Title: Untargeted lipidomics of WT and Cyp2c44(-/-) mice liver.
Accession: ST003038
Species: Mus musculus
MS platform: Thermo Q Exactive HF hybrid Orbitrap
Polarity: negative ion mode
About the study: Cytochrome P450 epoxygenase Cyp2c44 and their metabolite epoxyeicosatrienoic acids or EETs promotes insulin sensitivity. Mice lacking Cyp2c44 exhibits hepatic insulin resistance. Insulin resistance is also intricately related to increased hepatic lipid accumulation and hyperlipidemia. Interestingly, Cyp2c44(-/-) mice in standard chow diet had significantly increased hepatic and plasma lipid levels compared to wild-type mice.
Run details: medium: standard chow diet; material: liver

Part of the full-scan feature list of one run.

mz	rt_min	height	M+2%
917.8882	9.62	2.0e5	-
931.9094	9.62	1.7e5	-
918.7171	9.62	1.6e5	-
1050.3093	9.62	1.4e5	-
857.8341	9.62	1.4e5	-
945.9261	9.62	1.3e5	-
987.9345	9.62	1.2e5	-
1397.9500	9.64	8.2e5	-
815.8229	9.64	4.8e5	-
737.4949	9.64	3.9e5	-
362.4950	9.64	3.0e5	-
1449.7635	9.64	2.7e5	-
1450.1949	9.64	2.7e5	-
362.7461	9.64	2.6e5	-
649.6527	9.64	1.8e5	-
362.5095	9.64	1.6e5	-
362.7605	9.64	1.3e5	-
711.9804	9.64	1.0e5	-
901.8983	9.66	4.9e5	-
1502.0106	9.66	4.9e5	-
915.9139	9.66	4.8e5	-
913.8968	9.66	4.4e5	-
971.9403	9.66	2.5e5	-
239.0600	9.68	9.4e5	-
873.8664	9.68	8.6e5	18
313.0794	9.68	8.3e5	-
1463.9978	9.68	5.3e5	42
1437.9833	9.68	5.0e5	47
223.0286	9.68	4.0e5	-
1411.9670	9.68	3.1e5	44
677.6818	9.68	2.7e5	-
691.6977	9.68	2.6e5	-
577.5927	9.68	2.3e5	-
829.8396	9.68	1.9e5	-
591.6087	9.68	1.3e5	-
1328.9795	9.68	1.2e5	-
241.0568	9.68	1.2e5	-
927.9123	9.68	1.1e5	-
315.0758	9.68	1.1e5	-
297.0479	9.68	1.0e5	-
854.5928	9.68	1.0e5	-
1302.9641	9.70	3.4e5	43
790.5409	9.70	2.5e5	-
680.6569	9.70	2.1e5	-
314.0789	9.70	1.8e5	-
767.5442	9.70	1.5e5	-
240.0588	9.70	1.1e5	-
725.9969	9.73	4.3e5	-
887.8831	9.73	1.2e5	-
841.8404	9.73	1.1e5	-
1201.8678	9.73	9.8e4	-
843.8549	9.74	1.2e6	23
722.6679	9.74	5.7e5	19
1399.9668	9.74	5.3e5	-
1504.0244	9.74	3.2e5	48
889.8592	9.74	2.3e5	-
738.5057	9.74	2.1e5	-
959.9385	9.74	9.8e4	-
762.5087	9.77	3.8e5	-
802.5623	9.77	2.7e5	-
857.8715	9.77	2.1e5	-
943.9455	9.77	2.0e5	23
955.9449	9.77	1.6e5	-
941.9308	9.77	1.3e5	-
619.6401	9.79	2.0e5	-
633.6559	9.79	1.8e5	-
957.9630	9.79	1.5e5	-
1441.0020	9.79	1.3e5	-
1414.9850	9.79	1.0e5	-
915.9143	9.81	2.7e5	-
1330.9951	9.81	1.7e5	36
1429.0017	9.83	5.8e5	-
713.4953	9.83	2.7e5	-
727.0048	9.83	1.7e5	-
739.5102	9.83	1.4e5	-
1401.9823	9.85	3.8e5	-
885.9023	9.85	3.5e5	25
947.7364	9.85	1.6e5	-
700.4875	9.85	1.1e5	-
1306.9949	9.87	1.1e5	41
405.3017	9.88	4.5e5	-
719.7296	9.88	9.7e4	-
733.7452	9.90	1.0e5	-
1403.9971	9.91	4.2e5	37
1002.8511	9.91	2.1e5	30
957.9613	9.91	1.4e5	-
1431.0164	9.93	1.2e5	-
976.8349	9.94	1.8e5	29
701.4952	9.94	1.6e5	-
925.7516	9.94	1.3e5	-
899.7362	9.95	1.8e5	22
949.7508	9.95	1.2e5	-
1095.9066	9.99	1.9e5	-
1069.8909	9.99	3.3e5	27
927.9493	9.99	1.5e5	28
661.6872	10.01	1.6e5	-
675.7026	10.01	1.4e5	-
954.8505	10.01	1.2e5	-
990.8512	10.01	1.0e5	30
928.8359	10.01	2.4e5	19
